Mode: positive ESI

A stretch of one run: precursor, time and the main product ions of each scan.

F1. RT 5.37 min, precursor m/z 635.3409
Large (>40%): [633.3588, 635.3447]
Medium (10-40%): [85.0618, 89.0585, 121.1002, 133.0882, 137.0982, 147.0901, 211.1154, 243.1634, 601.4047, 632.3580, 632.4147, 632.8678, 633.4404]
Small (<10%): [243.1285, 301.1685, 321.2375]

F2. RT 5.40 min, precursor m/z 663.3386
Large (>40%): [663.3391]
Medium (10-40%): [215.1274, 249.1086, 661.3945]
Small (<10%): [89.0591, 123.1136, 125.0922, 161.1267, 177.1233, 209.1554, 254.1998, 351.1992, 634.3367, 644.4000, 651.3588, 660.8736, 661.3127, 661.3594]

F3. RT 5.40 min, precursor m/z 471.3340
Large (>40%): [471.3274]
Medium (10-40%): [453.3350, 469.3101]
Small (<10%): [107.0438, 108.0888, 111.0410, 137.1311, 161.0977, 162.1149, 185.1321, 189.1199, 199.1447, 257.2327, 271.1094, 338.2237, 428.1810, 436.2886, 468.3010]

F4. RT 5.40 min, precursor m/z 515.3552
Large (>40%): [515.3551]
Medium (10-40%): [512.3383, 513.3453]
Small (<10%): [147.0825, 169.1219, 177.0788, 185.1249, 251.0744, 324.2594, 327.1754, 373.1999, 431.2456, 469.1995, 473.3273, 495.2958, 497.2896, 513.0620, 513.2726]

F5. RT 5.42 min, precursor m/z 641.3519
Large (>40%): [227.1263, 453.2454, 638.3557]
Medium (10-40%): [125.0958, 133.0867, 135.1176, 189.1064, 199.1301, 209.1216, 253.1617, 397.2247, 415.2321, 416.2383, 454.2454, 623.3358, 624.3434, 637.8505, 639.3403]

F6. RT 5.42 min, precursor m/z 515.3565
Large (>40%): [515.3582]
Medium (10-40%): [513.3347]
Small (<10%): [133.0885, 133.1033, 137.0978, 237.1089, 239.1812, 245.1429, 263.2364, 325.1341, 355.2744, 375.2101, 385.6993, 399.2404, 470.3748, 496.2840, 512.3070, 512.3523]

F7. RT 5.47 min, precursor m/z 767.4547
Large (>40%): [767.4579]
Medium (10-40%): [763.4784, 764.4489, 765.4383]
Small (<10%): [123.0393, 197.0939, 215.1296, 227.1231, 305.1599, 399.7097, 423.2440, 437.2119, 438.2216, 579.3575, 608.8453, 729.4644, 763.4200, 764.9469]

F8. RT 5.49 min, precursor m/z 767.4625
Large (>40%): [767.4564]
Medium (10-40%): [133.0876, 215.1302, 227.1276, 764.4399, 765.4411]
Small (<10%): [89.0613, 125.1001, 171.1339, 189.1161, 369.1857, 536.3184, 677.4008, 752.0364, 764.4986, 764.9319, 765.3623, 765.9492]

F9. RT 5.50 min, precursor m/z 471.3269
Large (>40%): [471.3276]
Medium (10-40%): [469.3130]
Small (<10%): [119.0839, 134.1034, 136.1232, 185.1263, 189.1359, 193.0692, 197.1192, 213.1507, 225.0966, 251.2041, 267.0842, 267.1759, 299.2325, 351.2191, 468.3322, 469.2571]

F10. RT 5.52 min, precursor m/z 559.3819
Large (>40%): [559.3809]
Medium (10-40%): [557.3320, 557.3684]
Small (<10%): [87.0567, 101.0633, 159.1191, 177.1107, 193.1191, 227.1276, 329.2055, 345.1972, 415.2314, 523.3386, 540.8399, 541.3931, 543.3319, 550.8285, 556.3510]

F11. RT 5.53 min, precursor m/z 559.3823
Large (>40%): [559.3817]
Medium (10-40%): [557.3610]
Small (<10%): [145.1064, 203.1072, 227.1261, 265.2072, 277.2184, 279.2236, 295.2167, 313.2760, 323.2529, 421.2564, 429.2409, 441.2542, 539.3123, 543.3587, 556.2937, 556.3437]

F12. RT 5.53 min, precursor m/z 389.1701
Large (>40%): [389.1715]
Medium (10-40%): [122.0356, 198.0912, 275.2734, 335.2719, 352.2700, 369.2199]
Small (<10%): [135.1163, 175.0710, 181.1243, 195.1196, 199.1293, 207.0557, 218.1574, 296.1985, 311.2045, 321.1630, 354.1990]
